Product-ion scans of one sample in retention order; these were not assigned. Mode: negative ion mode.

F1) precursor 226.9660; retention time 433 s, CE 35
Ion m/z:
130.9832, 92.9954, 142.9922, 162.9982, 158.9780, 102.9881, 86.9934, 195.0570
abundance:
100, 97, 70, 49, 49, 37, 21, 16

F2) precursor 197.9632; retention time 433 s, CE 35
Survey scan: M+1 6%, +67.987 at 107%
Ion m/z:
61.9881, 129.9751, 149.9995, 126.9779, 149.9809, 149.9871, 150.0054, 56.0181, 162.8221, 61.0372, 59.9821, 125.9407
abundance:
100, 5, 5, 4, 4, 4, 4, 4, 4, 3, 3, 3

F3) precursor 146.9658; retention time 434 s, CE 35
Ion m/z:
61.9881
abundance:
100

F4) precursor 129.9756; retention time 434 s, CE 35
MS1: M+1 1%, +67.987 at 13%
Ion m/z:
61.9881
abundance:
100

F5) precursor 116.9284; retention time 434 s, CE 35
Ion m/z:
99.9255, 116.9282, 73.0290, 55.9904, 80.0633, 82.0592, 111.8976
abundance:
100, 92, 19, 6, 5, 5, 5

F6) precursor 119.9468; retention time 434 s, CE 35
Ion m/z:
61.9881, 82.1990, 94.4935, 113.5904, 99.4579, 66.6814
abundance:
100, 7, 7, 6, 6, 6

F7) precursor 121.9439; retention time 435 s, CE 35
Ion m/z:
61.9881, 94.0292, 78.9636, 114.0886, 54.9664
abundance:
100, 39, 24, 23, 17

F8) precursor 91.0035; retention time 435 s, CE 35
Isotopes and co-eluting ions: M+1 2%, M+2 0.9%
Ion m/z:
78.7115, 87.3271, 80.8229, 83.5053, 61.2454, 57.0702
abundance:
100, 90, 88, 85, 83, 81

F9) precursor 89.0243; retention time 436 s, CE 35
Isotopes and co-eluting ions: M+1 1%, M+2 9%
Ion m/z:
89.0241, 89.0266, 64.8555, 82.0398, 72.3502, 80.5972, 62.3611
abundance:
100, 18, 17, 17, 16, 16, 15

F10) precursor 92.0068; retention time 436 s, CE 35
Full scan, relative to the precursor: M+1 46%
Ion m/z:
55.5304, 51.2738, 56.4349, 62.9524, 67.3922, 65.6168, 58.1922
abundance:
100, 100, 99, 96, 93, 92, 88

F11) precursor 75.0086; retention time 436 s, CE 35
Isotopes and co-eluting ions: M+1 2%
Ion m/z:
75.0082, 64.8464, 71.0238, 66.5949, 59.1475
abundance:
100, 25, 24, 24, 24

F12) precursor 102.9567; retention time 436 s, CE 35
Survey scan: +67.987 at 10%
Ion m/z:
87.2728, 83.7736, 77.2768, 52.2389, 74.5203, 77.8316, 79.3114, 68.1779
abundance:
100, 92, 89, 88, 85, 83, 80, 76

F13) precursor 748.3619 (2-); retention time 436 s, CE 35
Ion m/z:
748.3596, 739.8596, 739.3551, 61.9879, 146.9653, 617.2147, 172.1081, 229.0441, 257.2450, 176.6117, 77.6444, 76.3392, 617.2679, 522.7756, 608.8752, 90.6036, 68.6653, 84.7653
abundance:
100, 70, 67, 49, 36, 29, 25, 23, 23, 22, 22, 22, 22, 22, 21, 21, 20, 19

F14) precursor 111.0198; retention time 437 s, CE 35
Ion m/z:
62.1956, 81.1936, 64.9600, 68.8016, 83.0199, 51.5869, 57.8405, 58.6150, 66.2160
abundance:
100, 94, 94, 93, 90, 86, 80, 77, 75

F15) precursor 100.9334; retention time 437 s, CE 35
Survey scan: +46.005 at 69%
Ion m/z:
70.4069, 67.0608, 99.2790, 73.2621
abundance:
100, 96, 95, 89

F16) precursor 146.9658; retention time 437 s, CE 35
Ion m/z:
61.9881
abundance:
100

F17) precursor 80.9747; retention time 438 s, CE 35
Ion m/z:
70.1016, 73.1815, 73.1789, 60.8886
abundance:
100, 99, 99, 87

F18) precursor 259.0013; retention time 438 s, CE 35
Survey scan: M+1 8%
Ion m/z:
154.9921, 102.9485, 146.9381, 174.9982, 61.9880, 221.8418, 191.9449, 198.9812, 60.9048, 89.8830, 101.8897, 66.9405
abundance:
100, 74, 60, 55, 29, 25, 22, 18, 17, 14, 13, 13

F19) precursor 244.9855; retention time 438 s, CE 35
Ion m/z:
180.9889, 223.9996, 128.1084, 70.9237
abundance:
100, 42, 37, 35

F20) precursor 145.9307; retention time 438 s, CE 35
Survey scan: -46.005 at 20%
Ion m/z:
61.9879, 136.8637, 67.7512, 99.7975, 81.8183, 80.6746, 72.6092, 90.8368, 53.2572, 141.1329, 69.4044
abundance:
100, 26, 25, 25, 25, 24, 22, 22, 22, 21, 21

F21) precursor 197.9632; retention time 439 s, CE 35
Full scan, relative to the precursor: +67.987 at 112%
Ion m/z:
61.9881, 129.9753, 117.9829
abundance:
100, 6, 3

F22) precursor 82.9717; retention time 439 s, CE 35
Ion m/z:
63.8794, 69.2270, 55.1902, 55.4403, 57.9142, 70.8267, 65.8531, 69.6250
abundance:
100, 98, 97, 96, 94, 94, 92, 92

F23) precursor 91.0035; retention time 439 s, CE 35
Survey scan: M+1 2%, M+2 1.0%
Ion m/z:
63.4611, 78.1778, 78.7133, 50.8607
abundance:
100, 93, 92, 88

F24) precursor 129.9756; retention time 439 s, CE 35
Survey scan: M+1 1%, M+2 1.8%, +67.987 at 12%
Ion m/z:
61.9881
abundance:
100

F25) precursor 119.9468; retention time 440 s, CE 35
Ion m/z:
61.9881, 84.7969, 66.3628, 56.3550, 80.6578
abundance:
100, 7, 6, 6, 6

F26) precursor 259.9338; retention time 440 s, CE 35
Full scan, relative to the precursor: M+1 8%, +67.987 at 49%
Ion m/z:
61.9880, 191.9457, 154.9921, 174.9982, 163.9508, 258.2410, 198.0010, 221.8422, 88.9308
abundance:
100, 47, 24, 21, 17, 16, 16, 15, 15

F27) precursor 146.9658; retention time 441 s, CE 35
Ion m/z:
61.9881
abundance:
100

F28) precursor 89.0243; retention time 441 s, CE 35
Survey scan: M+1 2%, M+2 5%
Ion m/z:
89.0240, 86.8028
abundance:
100, 17

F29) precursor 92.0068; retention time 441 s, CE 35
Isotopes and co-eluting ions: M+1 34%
Ion m/z:
62.7819, 55.8112, 88.5253, 83.8187, 53.1057, 79.7389, 62.6350
abundance:
100, 97, 88, 81, 80, 77, 75

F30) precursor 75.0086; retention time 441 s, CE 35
Ion m/z:
75.0083, 69.0030, 60.8261, 55.9783, 50.0543
abundance:
100, 31, 30, 29, 27

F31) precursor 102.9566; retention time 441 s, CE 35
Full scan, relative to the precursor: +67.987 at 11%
Ion m/z:
51.3214, 69.9822, 63.6916, 63.6943, 80.0735, 76.5999, 92.3560, 60.5288, 82.3771, 79.1159
abundance:
100, 99, 98, 94, 94, 92, 92, 90, 88, 87

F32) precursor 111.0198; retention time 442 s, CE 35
Ion m/z:
111.0198, 73.0800, 86.0415, 57.8953, 106.0384
abundance:
100, 64, 63, 62, 60

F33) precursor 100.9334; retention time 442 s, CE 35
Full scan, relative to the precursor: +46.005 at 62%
Ion m/z:
53.3133, 69.2717, 79.8057, 54.7292, 67.8545, 96.1235, 88.1559, 58.9215, 79.0158
abundance:
100, 98, 96, 93, 93, 88, 86, 83, 82

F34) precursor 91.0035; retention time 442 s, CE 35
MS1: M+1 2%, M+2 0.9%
Ion m/z:
80.0091, 78.7790
abundance:
100, 85

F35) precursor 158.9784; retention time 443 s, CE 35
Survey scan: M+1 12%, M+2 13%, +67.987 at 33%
Ion m/z:
102.9884, 130.9833, 68.9953, 128.9187, 86.9932, 152.0007, 156.2006, 80.0152, 62.8957
abundance:
100, 94, 18, 11, 10, 9, 8, 8, 8

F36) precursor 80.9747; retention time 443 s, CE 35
Ion m/z:
64.4943, 58.0096, 53.8037, 59.0453, 72.8616, 71.0792
abundance:
100, 92, 89, 87, 86, 83

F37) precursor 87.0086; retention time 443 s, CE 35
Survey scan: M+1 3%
Ion m/z:
83.2148, 67.8905, 84.1541, 75.3871, 83.4085
abundance:
100, 95, 89, 88, 83

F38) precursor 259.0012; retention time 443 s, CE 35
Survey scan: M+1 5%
Ion m/z:
154.9922, 102.9485, 174.9982, 146.9381, 61.9880, 191.9460, 55.9760, 255.0628, 91.1217, 193.2416, 79.9729, 96.8850, 96.8886, 87.9390
abundance:
100, 77, 58, 57, 37, 25, 19, 18, 16, 16, 14, 14, 14, 14

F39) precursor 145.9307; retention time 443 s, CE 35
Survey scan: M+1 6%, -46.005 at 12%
Ion m/z:
61.9880, 100.9331, 52.9196, 116.0744
abundance:
100, 36, 21, 18

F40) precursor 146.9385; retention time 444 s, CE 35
Ion m/z:
61.9881
abundance:
100

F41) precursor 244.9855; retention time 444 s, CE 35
Ion m/z:
180.9889, 61.9879, 67.9328, 68.9953, 131.1055
abundance:
100, 25, 21, 20, 17

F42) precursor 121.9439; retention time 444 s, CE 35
Ion m/z:
61.9881, 94.0293, 75.9485
abundance:
100, 26, 17

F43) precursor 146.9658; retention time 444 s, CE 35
Ion m/z:
61.9881
abundance:
100

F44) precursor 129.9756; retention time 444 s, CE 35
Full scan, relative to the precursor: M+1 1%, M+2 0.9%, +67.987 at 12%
Ion m/z:
61.9881
abundance:
100

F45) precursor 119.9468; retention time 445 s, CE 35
Ion m/z:
61.9881, 81.0604, 106.0150, 94.0333, 62.9469
abundance:
100, 6, 6, 5, 5

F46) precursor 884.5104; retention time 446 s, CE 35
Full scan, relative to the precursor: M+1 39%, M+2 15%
Ion m/z:
455.2629, 884.5083, 170.0933, 146.9655, 294.7339, 543.3173, 257.1968, 170.1981, 805.3179, 61.9880, 108.9244, 310.1186, 53.0086
abundance:
100, 67, 57, 31, 28, 27, 26, 24, 24, 22, 22, 21, 20

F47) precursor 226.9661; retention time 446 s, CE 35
Ion m/z:
130.9833, 142.9924, 92.9953, 162.9983, 102.9883, 158.9783, 149.9989, 119.0339, 137.0016, 50.9471, 141.0296, 56.0869
abundance:
100, 93, 74, 61, 44, 38, 20, 20, 18, 18, 16, 14

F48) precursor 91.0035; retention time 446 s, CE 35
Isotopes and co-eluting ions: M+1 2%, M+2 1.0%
Ion m/z:
63.6311, 52.9216, 84.7413
abundance:
100, 90, 88

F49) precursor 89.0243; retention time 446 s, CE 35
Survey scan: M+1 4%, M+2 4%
Ion m/z:
89.0242, 68.8162, 50.4068, 75.0246, 52.5800
abundance:
100, 20, 18, 18, 17

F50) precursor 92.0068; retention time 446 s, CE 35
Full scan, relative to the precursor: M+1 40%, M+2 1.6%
Ion m/z:
60.1026, 73.5815, 52.6546, 50.3075, 50.0861
abundance:
100, 98, 90, 87, 76

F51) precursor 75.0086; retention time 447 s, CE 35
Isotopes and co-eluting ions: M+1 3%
Ion m/z:
75.0083, 65.2552
abundance:
100, 27

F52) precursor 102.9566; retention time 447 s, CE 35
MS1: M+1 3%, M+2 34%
Ion m/z:
81.9091, 69.8766, 78.2645, 80.6485, 53.7548, 59.1031, 52.8297
abundance:
100, 91, 90, 89, 87, 81, 79

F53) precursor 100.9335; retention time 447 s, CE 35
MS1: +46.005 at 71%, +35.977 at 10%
Ion m/z:
61.0161, 66.7704, 56.0377, 72.8864, 76.7029, 80.7415
abundance:
100, 93, 88, 82, 78, 76

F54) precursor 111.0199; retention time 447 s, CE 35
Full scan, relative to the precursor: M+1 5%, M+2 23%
Ion m/z:
111.0196, 107.0533, 89.2738, 101.2302, 83.3198, 96.2238, 86.6561, 72.3292, 78.9421, 65.2247, 51.6516
abundance:
100, 70, 63, 62, 58, 56, 55, 55, 54, 52, 52

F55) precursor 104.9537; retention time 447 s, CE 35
Ion m/z:
71.5358, 75.3028, 81.6562, 56.7410, 58.5380, 59.6356, 55.3167, 87.9050, 73.1754, 66.1186, 86.4128
abundance:
100, 94, 93, 90, 85, 85, 84, 84, 82, 81, 79

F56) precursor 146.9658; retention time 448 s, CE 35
Ion m/z:
61.9881
abundance:
100

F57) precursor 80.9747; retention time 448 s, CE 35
Ion m/z:
65.0714, 67.4376, 57.5038, 58.5960, 77.8682
abundance:
100, 86, 83, 81, 76

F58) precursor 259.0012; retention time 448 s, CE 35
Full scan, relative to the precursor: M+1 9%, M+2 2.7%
Ion m/z:
154.9921, 146.9385, 102.9482, 174.9984, 61.9880, 191.9457, 67.0633, 60.9718, 58.0631, 160.8632
abundance:
100, 66, 64, 56, 43, 16, 15, 14, 14, 12

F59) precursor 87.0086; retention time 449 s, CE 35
Ion m/z:
59.3802, 56.2140, 78.9765, 73.1841, 55.9031, 74.8741
abundance:
100, 96, 96, 88, 85, 80

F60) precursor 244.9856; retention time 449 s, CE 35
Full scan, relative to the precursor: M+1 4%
Ion m/z:
180.9892, 173.5427, 197.2631, 57.5358, 60.9253, 106.4168, 144.2660, 71.5030
abundance:
100, 18, 12, 10, 10, 10, 9, 8

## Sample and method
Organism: Vibrio cholerae
Instrument: Thermo Fusion Orbitrap
This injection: strain: N16961 background; method: rp neg; material: bacterial cells; factor: mutanat; sample source: Bacterial origin
Project: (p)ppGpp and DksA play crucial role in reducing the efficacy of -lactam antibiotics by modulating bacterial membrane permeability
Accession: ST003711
